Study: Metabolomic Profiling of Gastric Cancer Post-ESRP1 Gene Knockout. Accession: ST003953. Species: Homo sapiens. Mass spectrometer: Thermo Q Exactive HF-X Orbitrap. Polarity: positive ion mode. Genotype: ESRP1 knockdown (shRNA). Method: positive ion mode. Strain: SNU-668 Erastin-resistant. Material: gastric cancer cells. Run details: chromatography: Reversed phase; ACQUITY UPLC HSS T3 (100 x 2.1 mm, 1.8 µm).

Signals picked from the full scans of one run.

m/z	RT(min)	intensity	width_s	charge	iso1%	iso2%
318.300	6.93	4.1e6	7	1	24	-
93.070	6.93	3.7e6	5	-	-	-
534.337	6.93	3.3e6	3	-	-	-
523.292	6.93	3.1e6	3	-	-	-
83.050	6.93	2.8e6	4	-	-	-
458.420	6.93	2.5e6	4	-	-	-
97.102	6.93	2.5e6	4	-	-	-
112.340	6.93	2.1e6	4	-	-	-
550.310	6.93	1.8e6	4	-	-	-
144.175	6.93	1.7e6	49	-	-	-
95.049	6.93	1.5e6	6	-	-	-
840.512	6.93	1.4e6	13	-	-	-
362.326	6.93	1.3e6	6	-	-	-
735.564	6.93	1.2e6	6	-	-	-
342.225	6.93	1.1e6	42	-	-	-
398.241	6.93	9.3e5	18	-	-	-
84.285	6.93	8.3e5	5	-	-	-
399.178	6.93	8.1e5	6	-	-	-
514.482	6.94	1.3e7	7	1	37	8
528.497	6.94	1.0e7	7	1	40	11
157.122	6.94	4.9e6	5	-	-	-
167.107	6.94	4.7e6	4	-	-	-
472.435	6.94	3.7e6	6	-	-	-
332.330	6.94	2.8e6	12	-	-	-
112.338	6.94	2.7e6	4	-	-	-
705.580	6.94	2.6e6	8	-	-	-
727.562	6.94	2.0e6	13	-	-	-
227.164	6.94	1.6e6	4	-	-	-
283.151	6.94	1.5e6	19	-	-	-
475.287	6.94	1.5e6	24	-	-	-
525.288	6.94	1.4e6	8	-	-	-
101.060	6.94	1.3e6	7	-	-	-
84.284	6.94	1.2e6	7	-	-	-
783.514	6.94	1.1e6	12	-	-	-
517.348	6.94	1.1e6	3	-	-	-
80.143	6.94	1.0e6	2	-	-	-
394.346	6.95	8.0e6	4	1	27	-
288.289	6.95	6.2e6	10	1	22	-
767.541	6.95	1.9e6	6	2	78	-
516.331	6.95	1.5e6	11	-	-	-
